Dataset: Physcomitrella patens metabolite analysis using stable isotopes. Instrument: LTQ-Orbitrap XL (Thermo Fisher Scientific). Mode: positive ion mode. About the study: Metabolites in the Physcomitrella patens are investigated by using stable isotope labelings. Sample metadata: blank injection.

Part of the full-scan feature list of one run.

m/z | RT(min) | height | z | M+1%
316.284 | 33.31 | 2.8e3 | - | -
256.175 | 33.31 | 2.8e3 | - | -
139.988 | 33.31 | 2.7e3 | - | -
208.191 | 33.35 | 6.6e3 | - | -
383.243 | 33.35 | 3.2e3 | - | -
109.522 | 33.35 | 3.2e3 | - | -
239.164 | 33.39 | 5.4e3 | - | -
286.958 | 33.39 | 3.8e3 | - | -
262.165 | 33.39 | 3.2e3 | - | -
285.206 | 33.39 | 3.0e3 | - | -
314.269 | 33.43 | 6.4e3 | - | -
376.039 | 33.43 | 4.4e3 | - | -
158.154 | 33.43 | 3.1e3 | - | -
417.248 | 33.43 | 2.7e3 | - | -
304.285 | 33.48 | 2.2e4 | - | -
200.074 | 33.48 | 4.8e3 | - | -
343.211 | 33.48 | 3.1e3 | - | -
199.133 | 33.48 | 3.0e3 | - | -
364.233 | 33.52 | 1.1e4 | - | -
360.238 | 33.52 | 1.1e4 | - | -
250.991 | 33.52 | 4.1e3 | - | -
303.884 | 33.52 | 3.8e3 | - | -
280.175 | 33.52 | 3.2e3 | - | -
223.069 | 33.52 | 3.2e3 | - | -
188.623 | 33.52 | 2.8e3 | - | -
336.202 | 33.56 | 9.5e3 | - | -
263.185 | 33.56 | 5.5e3 | - | -
388.233 | 33.56 | 4.6e3 | - | -
396.223 | 33.56 | 3.0e3 | - | -
230.248 | 33.61 | 2.4e4 | - | -
350.217 | 33.61 | 1.1e4 | - | -
322.186 | 33.61 | 7.1e3 | - | -
102.093 | 33.61 | 3.3e3 | - | -
422.325 | 33.65 | 3.9e3 | - | -
127.506 | 33.65 | 3.4e3 | - | -
139.988 | 33.65 | 3.4e3 | - | -
246.134 | 33.65 | 3.2e3 | - | -
424.254 | 33.69 | 5.4e3 | - | -
139.112 | 33.69 | 4.7e3 | - | -
122.096 | 33.69 | 3.3e3 | - | -
301.219 | 33.69 | 3.1e3 | - | -
348.274 | 33.69 | 3.0e3 | - | -
225.043 | 33.69 | 2.9e3 | - | -
402.358 | 33.69 | 2.9e3 | - | -
382.280 | 33.69 | 2.8e3 | - | -
408.259 | 33.73 | 1.2e4 | 1 | 23
394.243 | 33.73 | 9.0e3 | - | -
374.254 | 33.73 | 7.7e3 | - | -
344.243 | 33.73 | 7.0e3 | - | -
110.522 | 33.73 | 6.1e3 | - | -
372.274 | 33.73 | 5.2e3 | - | -
299.204 | 33.73 | 5.2e3 | - | -
329.232 | 33.73 | 3.6e3 | - | -
280.212 | 33.73 | 3.5e3 | - | -
294.227 | 33.73 | 3.3e3 | - | -
374.244 | 33.73 | 3.3e3 | - | -
390.212 | 33.73 | 3.2e3 | - | -
410.238 | 33.78 | 5.2e3 | - | -
454.265 | 33.78 | 4.7e3 | - | -
300.180 | 33.78 | 3.6e3 | - | -
323.240 | 33.78 | 3.4e3 | - | -
578.847 | 33.78 | 2.8e3 | - | -
228.269 | 33.82 | 2.2e4 | - | -
258.206 | 33.82 | 2.1e4 | 1 | 13
202.144 | 33.87 | 4.3e3 | - | -
299.185 | 33.87 | 3.1e3 | - | -
110.521 | 33.91 | 5.7e3 | - | -
402.285 | 33.91 | 4.3e3 | - | -
232.169 | 33.91 | 3.6e3 | - | -
243.195 | 33.91 | 3.6e3 | - | -
207.030 | 33.91 | 3.2e3 | - | -
564.338 | 33.91 | 3.1e3 | - | -
477.187 | 33.91 | 2.9e3 | - | -
397.306 | 33.95 | 4.3e3 | - | -
464.322 | 33.95 | 3.3e3 | - | -
129.127 | 33.95 | 2.9e3 | - | -
271.227 | 34.04 | 3.8e3 | - | -
103.095 | 34.08 | 9.9e3 | - | -
332.243 | 34.08 | 5.8e3 | - | -
225.185 | 34.08 | 4.6e3 | - | -
157.122 | 34.08 | 3.2e3 | - | -
328.212 | 34.08 | 3.1e3 | - | -
199.133 | 34.08 | 2.9e3 | - | -
313.201 | 34.08 | 2.8e3 | - | -
288.217 | 34.12 | 6.9e3 | - | -
316.248 | 34.12 | 6.3e3 | - | -
190.996 | 34.12 | 4.2e3 | - | -
421.317 | 34.12 | 3.6e3 | - | -
368.228 | 34.12 | 3.4e3 | - | -
578.897 | 34.12 | 3.1e3 | - | -
194.118 | 34.12 | 2.7e3 | - | -
431.384 | 34.17 | 5.2e3 | - | -
272.186 | 34.17 | 3.1e3 | - | -
154.967 | 34.17 | 2.8e3 | - | -
550.322 | 34.17 | 2.7e3 | - | -
390.249 | 34.21 | 9.7e3 | - | -
380.228 | 34.21 | 8.0e3 | - | -
406.298 | 34.21 | 7.3e3 | - | -
237.148 | 34.21 | 3.1e3 | - | -
536.307 | 34.21 | 2.8e3 | - | -
300.253 | 34.25 | 2.0e4 | - | -
364.269 | 34.25 | 1.3e4 | - | -
255.195 | 34.25 | 1.2e4 | - | -
286.238 | 34.25 | 7.7e3 | - | -
316.212 | 34.25 | 6.3e3 | - | -
219.174 | 34.25 | 5.1e3 | - | -
362.272 | 34.25 | 5.0e3 | - | -
272.222 | 34.25 | 3.2e3 | - | -
318.300 | 34.34 | 9.7e3 | - | -
375.293 | 34.34 | 2.8e3 | - | -
420.314 | 34.38 | 1.4e4 | - | -
356.233 | 34.38 | 6.3e3 | - | -
425.337 | 34.38 | 4.2e3 | - | -
197.153 | 34.38 | 3.5e3 | - | -
215.164 | 34.38 | 3.2e3 | - | -
347.262 | 34.38 | 2.9e3 | - | -
375.256 | 34.43 | 9.2e3 | - | -
352.251 | 34.43 | 8.7e3 | - | -
332.207 | 34.43 | 8.0e3 | - | -
390.285 | 34.43 | 6.2e3 | - | -
302.232 | 34.43 | 5.6e3 | - | -
183.988 | 34.43 | 4.0e3 | - | -
342.227 | 34.43 | 3.8e3 | - | -
652.418 | 34.47 | 1.3e4 | 1 | 44
402.249 | 34.47 | 5.1e3 | - | -
358.222 | 34.47 | 3.9e3 | - | -
171.101 | 34.47 | 3.4e3 | - | -
524.343 | 34.47 | 3.4e3 | - | -
329.196 | 34.47 | 3.3e3 | - | -
315.235 | 34.47 | 3.1e3 | - | -
464.129 | 34.47 | 3.0e3 | - | -
326.254 | 34.47 | 2.9e3 | - | -
266.196 | 34.51 | 3.3e3 | - | -
350.254 | 34.55 | 3.4e3 | - | -
110.008 | 34.55 | 3.3e3 | - | -
690.506 | 34.55 | 3.0e3 | - | -
355.230 | 34.60 | 3.0e4 | - | -
390.267 | 34.60 | 2.1e4 | 1 | 21
112.087 | 34.60 | 1.2e4 | - | -
110.522 | 34.60 | 6.5e3 | - | -
325.201 | 34.60 | 5.2e3 | - | -
400.288 | 34.60 | 5.2e3 | - | -
568.191 | 34.60 | 4.4e3 | - | -
578.352 | 34.60 | 4.1e3 | - | -
282.251 | 34.60 | 3.4e3 | - | -
340.238 | 34.60 | 3.3e3 | - | -
540.338 | 34.60 | 3.1e3 | - | -
418.298 | 34.64 | 2.3e4 | 1 | 23
358.295 | 34.64 | 7.8e3 | - | -
492.280 | 34.64 | 4.0e3 | - | -
369.209 | 34.64 | 3.1e3 | - | -
265.216 | 34.64 | 2.7e3 | - | -
302.196 | 34.68 | 8.7e3 | - | -
260.222 | 34.68 | 5.9e3 | - | -
303.883 | 34.68 | 4.0e3 | - | -
446.311 | 34.68 | 3.1e3 | - | -
317.196 | 34.73 | 4.1e3 | - | -
183.988 | 34.73 | 3.5e3 | - | -
382.243 | 34.73 | 3.2e3 | - | -
102.535 | 34.73 | 2.7e3 | - | -
474.269 | 34.73 | 2.7e3 | - | -
185.153 | 34.77 | 2.9e3 | - | -
578.529 | 34.77 | 2.9e3 | - | -
210.170 | 34.77 | 2.9e3 | - | -
250.201 | 34.81 | 1.3e4 | - | -
330.227 | 34.81 | 5.2e3 | - | -
111.522 | 34.86 | 5.2e3 | - | -
327.217 | 34.86 | 4.7e3 | - | -
578.581 | 34.86 | 3.2e3 | - | -
520.348 | 34.86 | 3.1e3 | - | -
536.306 | 34.86 | 3.1e3 | - | -
379.288 | 34.86 | 3.0e3 | - | -
292.212 | 34.86 | 2.8e3 | - | -
393.240 | 34.86 | 2.7e3 | - | -
362.254 | 34.90 | 6.7e3 | - | -
241.180 | 34.90 | 4.4e3 | - | -
330.209 | 34.90 | 2.7e3 | - | -
690.506 | 34.94 | 3.5e3 | - | -
364.296 | 34.94 | 3.0e3 | - | -
179.070 | 34.98 | 3.5e3 | - | -
150.091 | 35.03 | 1.3e4 | - | -
444.299 | 35.03 | 4.4e3 | - | -
198.091 | 35.03 | 3.4e3 | - | -
201.993 | 35.03 | 3.2e3 | - | -
464.322 | 35.03 | 2.9e3 | - | -
139.112 | 35.03 | 2.8e3 | - | -
110.522 | 35.07 | 5.0e3 | - | -
343.247 | 35.07 | 2.8e3 | - | -
488.285 | 35.07 | 2.8e3 | - | -
285.169 | 35.11 | 4.0e3 | - | -
434.304 | 35.15 | 3.3e3 | - | -
450.159 | 35.15 | 3.1e3 | - | -
300.290 | 35.19 | 4.0e3 | - | -
217.998 | 35.19 | 3.9e3 | - | -
403.232 | 35.19 | 3.5e3 | - | -
512.306 | 35.19 | 2.8e3 | - | -
284.266 | 35.19 | 2.8e3 | - | -
313.201 | 35.19 | 2.8e3 | - | -
445.120 | 35.24 | 3.3e3 | - | -
635.391 | 35.28 | 1.8e4 | 1 | 43
449.155 | 35.28 | 1.4e4 | - | -
296.230 | 35.28 | 5.1e3 | - | -
374.272 | 35.28 | 3.8e3 | - | -
379.288 | 35.28 | 3.1e3 | - | -
158.154 | 35.28 | 3.1e3 | - | -
388.269 | 35.32 | 7.2e3 | - | -
300.253 | 35.32 | 4.6e3 | - | -
390.111 | 35.32 | 3.4e3 | - | -
272.222 | 35.32 | 3.1e3 | - | -
518.332 | 35.32 | 2.9e3 | - | -
433.183 | 35.32 | 2.8e3 | - | -
393.240 | 35.32 | 2.8e3 | - | -
339.235 | 35.37 | 1.3e4 | - | -
386.254 | 35.37 | 3.8e3 | - | -
315.235 | 35.37 | 3.1e3 | - | -
217.180 | 35.49 | 2.0e4 | - | -
250.177 | 35.49 | 1.4e4 | - | -
315.264 | 35.49 | 6.6e3 | - | -
229.180 | 35.49 | 5.0e3 | - | -
145.122 | 35.49 | 4.0e3 | - | -
304.248 | 35.49 | 3.8e3 | - | -
455.384 | 35.49 | 3.6e3 | - | -
469.250 | 35.49 | 3.2e3 | - | -
211.169 | 35.53 | 1.1e4 | - | -
193.158 | 35.53 | 5.4e3 | - | -
303.883 | 35.53 | 4.1e3 | - | -
228.206 | 35.53 | 3.3e3 | - | -
175.148 | 35.53 | 3.1e3 | - | -
228.190 | 35.57 | 7.3e3 | - | -
223.067 | 35.61 | 1.4e4 | - | -
223.058 | 35.61 | 1.1e4 | - | -
223.069 | 35.61 | 1.0e4 | - | -
228.203 | 35.61 | 5.0e3 | - | -
276.217 | 35.61 | 3.5e3 | - | -
316.284 | 35.65 | 2.9e4 | 1 | 18
348.325 | 35.65 | 1.1e4 | - | -
225.043 | 35.65 | 1.0e4 | - | -
223.076 | 35.65 | 6.5e3 | - | -
223.053 | 35.65 | 5.0e3 | - | -
242.073 | 35.65 | 3.6e3 | - | -
241.074 | 35.69 | 3.5e4 | - | -
248.059 | 35.69 | 1.4e4 | - | -
335.012 | 35.69 | 1.4e4 | - | -
192.138 | 35.69 | 4.0e3 | - | -
197.657 | 35.69 | 3.6e3 | - | -
306.058 | 35.69 | 3.4e3 | - | -
227.057 | 35.69 | 3.1e3 | - | -
250.038 | 35.69 | 3.0e3 | - | -
188.632 | 35.69 | 2.8e3 | - | -
188.614 | 35.69 | 2.7e3 | - | -
373.240 | 35.73 | 1.6e4 | - | -
223.056 | 35.73 | 7.0e3 | - | -
223.072 | 35.73 | 6.1e3 | - | -
313.219 | 35.73 | 5.6e3 | - | -
434.238 | 35.73 | 3.6e3 | - | -
207.029 | 35.77 | 5.2e3 | - | -
110.521 | 35.81 | 6.9e3 | - | -
267.195 | 35.81 | 2.7e3 | - | -
426.288 | 35.86 | 1.9e4 | 1 | 21
404.283 | 35.86 | 1.4e4 | - | -
243.177 | 35.86 | 1.2e4 | - | -
269.211 | 35.86 | 6.7e3 | - | -
190.996 | 35.86 | 6.7e3 | - | -
707.464 | 35.86 | 3.9e3 | - | -
395.222 | 35.86 | 3.9e3 | - | -
172.956 | 35.86 | 3.2e3 | - | -
229.143 | 35.86 | 3.2e3 | - | -
288.217 | 35.86 | 3.0e3 | - | -
226.159 | 35.86 | 2.8e3 | - | -
273.169 | 35.86 | 2.7e3 | - | -
101.071 | 35.90 | 1.4e4 | - | -
408.278 | 35.90 | 1.1e4 | - | -
110.522 | 35.90 | 5.6e3 | - | -
347.262 | 35.90 | 3.8e3 | - | -
257.175 | 35.90 | 3.5e3 | - | -
408.295 | 35.90 | 3.0e3 | - | -
217.998 | 35.90 | 2.8e3 | - | -
422.257 | 35.90 | 2.8e3 | - | -
464.322 | 35.94 | 3.8e3 | - | -
236.939 | 35.94 | 3.0e3 | - | -
439.353 | 35.99 | 1.5e4 | - | -
337.219 | 35.99 | 8.9e3 | - | -
348.256 | 35.99 | 3.3e3 | - | -
510.291 | 35.99 | 3.2e3 | - | -
388.342 | 35.99 | 2.9e3 | - | -
346.259 | 36.03 | 1.4e4 | - | -
362.290 | 36.03 | 4.6e3 | - | -
420.277 | 36.03 | 3.0e3 | - | -
376.269 | 36.07 | 6.2e3 | - | -
272.186 | 36.07 | 4.4e3 | - | -
110.008 | 36.07 | 4.4e3 | - | -
690.506 | 36.07 | 2.8e3 | - | -
272.222 | 36.11 | 3.1e4 | - | -
255.159 | 36.11 | 8.9e3 | - | -
300.217 | 36.11 | 6.1e3 | - | -
332.316 | 36.11 | 5.6e3 | - | -
430.243 | 36.11 | 3.7e3 | - | -
328.284 | 36.11 | 3.4e3 | - | -
754.523 | 36.11 | 3.0e3 | - | -
488.285 | 36.11 | 2.7e3 | - | -
185.023 | 36.15 | 3.3e3 | - | -
372.238 | 36.15 | 3.2e3 | - | -
109.522 | 36.15 | 2.9e3 | - | -
578.389 | 36.20 | 3.4e3 | - | -
342.264 | 36.20 | 2.9e3 | - | -
240.196 | 36.24 | 2.3e4 | - | -
694.401 | 36.24 | 2.0e4 | 1 | 39
677.374 | 36.24 | 1.0e4 | - | -
366.249 | 36.24 | 4.0e3 | - | -
350.254 | 36.24 | 3.9e3 | - | -
520.348 | 36.24 | 3.5e3 | - | -
315.235 | 36.24 | 3.5e3 | - | -
510.327 | 36.24 | 3.4e3 | - | -
329.196 | 36.24 | 2.7e3 | - | -
360.274 | 36.28 | 9.6e3 | - | -
338.217 | 36.37 | 7.8e3 | - | -
231.195 | 36.37 | 7.6e3 | - | -
102.093 | 36.37 | 6.0e3 | - | -
519.139 | 36.37 | 3.5e3 | - | -
375.293 | 36.37 | 3.4e3 | - | -
250.991 | 36.37 | 3.4e3 | - | -
311.185 | 36.37 | 3.0e3 | - | -
580.333 | 36.37 | 2.9e3 | - | -
463.171 | 36.41 | 2.8e3 | - | -
372.101 | 36.46 | 3.7e3 | - | -
392.228 | 36.50 | 5.7e3 | - | -
109.022 | 36.50 | 4.3e3 | - | -
198.185 | 36.50 | 3.7e3 | - | -
405.286 | 36.50 | 3.6e3 | - | -
578.548 | 36.50 | 3.3e3 | - | -
382.243 | 36.50 | 3.2e3 | - | -
289.165 | 36.50 | 3.1e3 | - | -
380.264 | 36.50 | 3.0e3 | - | -
436.290 | 36.54 | 5.3e3 | - | -
111.522 | 36.54 | 3.5e3 | - | -
434.311 | 36.54 | 3.4e3 | - | -
348.274 | 36.54 | 3.4e3 | - | -
280.126 | 36.54 | 3.1e3 | - | -
378.212 | 36.58 | 3.4e3 | - | -
390.212 | 36.58 | 2.9e3 | - | -
249.198 | 36.63 | 1.2e4 | - | -
294.271 | 36.67 | 4.0e3 | - | -
276.180 | 36.67 | 3.0e3 | - | -
249.211 | 36.70 | 3.2e4 | - | -
249.200 | 36.70 | 3.1e4 | 1 | 15
266.226 | 36.70 | 1.2e4 | - | -
249.170 | 36.70 | 5.5e3 | - | -
249.238 | 36.70 | 5.1e3 | - | -
287.162 | 36.74 | 1.4e4 | - | -
249.189 | 36.74 | 9.6e3 | - | -
249.193 | 36.74 | 8.4e3 | - | -
249.223 | 36.74 | 7.8e3 | - | -
376.306 | 36.74 | 6.5e3 | - | -
336.311 | 36.74 | 5.4e3 | - | -
188.628 | 36.74 | 4.0e3 | - | -
188.624 | 36.74 | 3.8e3 | - | -
188.621 | 36.74 | 3.6e3 | - | -
188.637 | 36.74 | 3.6e3 | - | -
188.640 | 36.74 | 3.5e3 | - | -
266.246 | 36.74 | 3.2e3 | - | -
188.617 | 36.74 | 3.1e3 | - | -
115.112 | 36.78 | 2.4e4 | - | -
336.274 | 36.78 | 1.9e4 | 1 | 21
350.290 | 36.78 | 1.9e4 | 1 | 19
322.295 | 36.78 | 1.1e4 | - | -
117.091 | 36.78 | 5.7e3 | - | -
175.133 | 36.78 | 4.2e3 | - | -
188.631 | 36.78 | 3.7e3 | - | -
294.257 | 36.78 | 3.4e3 | - | -
197.117 | 36.78 | 3.3e3 | - | -
188.643 | 36.78 | 3.0e3 | - | -
188.645 | 36.78 | 3.0e3 | - | -
311.276 | 36.78 | 3.0e3 | - | -
183.988 | 36.78 | 2.9e3 | - | -
249.225 | 36.82 | 9.6e3 | - | -
249.186 | 36.82 | 9.3e3 | - | -
249.190 | 36.82 | 8.4e3 | - | -
249.184 | 36.82 | 6.4e3 | - | -
267.230 | 36.82 | 4.0e3 | - | -
249.234 | 36.82 | 4.0e3 | - | -
188.622 | 36.82 | 3.8e3 | - | -
172.977 | 36.82 | 3.6e3 | - | -
249.177 | 36.82 | 3.3e3 | - | -
101.096 | 36.82 | 2.9e3 | - | -
249.216 | 36.86 | 1.0e4 | - | -
266.240 | 36.86 | 8.6e3 | - | -
249.213 | 36.90 | 2.0e4 | - | -
694.401 | 36.90 | 5.3e3 | - | -
412.309 | 36.90 | 3.6e3 | - | -
386.254 | 36.90 | 3.5e3 | - | -
188.634 | 36.90 | 3.3e3 | - | -
172.956 | 36.90 | 3.2e3 | - | -
188.615 | 36.90 | 3.1e3 | - | -
510.291 | 36.90 | 2.8e3 | - | -
295.190 | 36.94 | 3.2e3 | - | -
252.217 | 36.98 | 4.4e3 | - | -
343.212 | 36.98 | 3.3e3 | - | -
341.196 | 37.02 | 2.7e3 | - | -
313.201 | 37.02 | 2.7e3 | - | -
494.296 | 37.06 | 5.5e3 | - | -
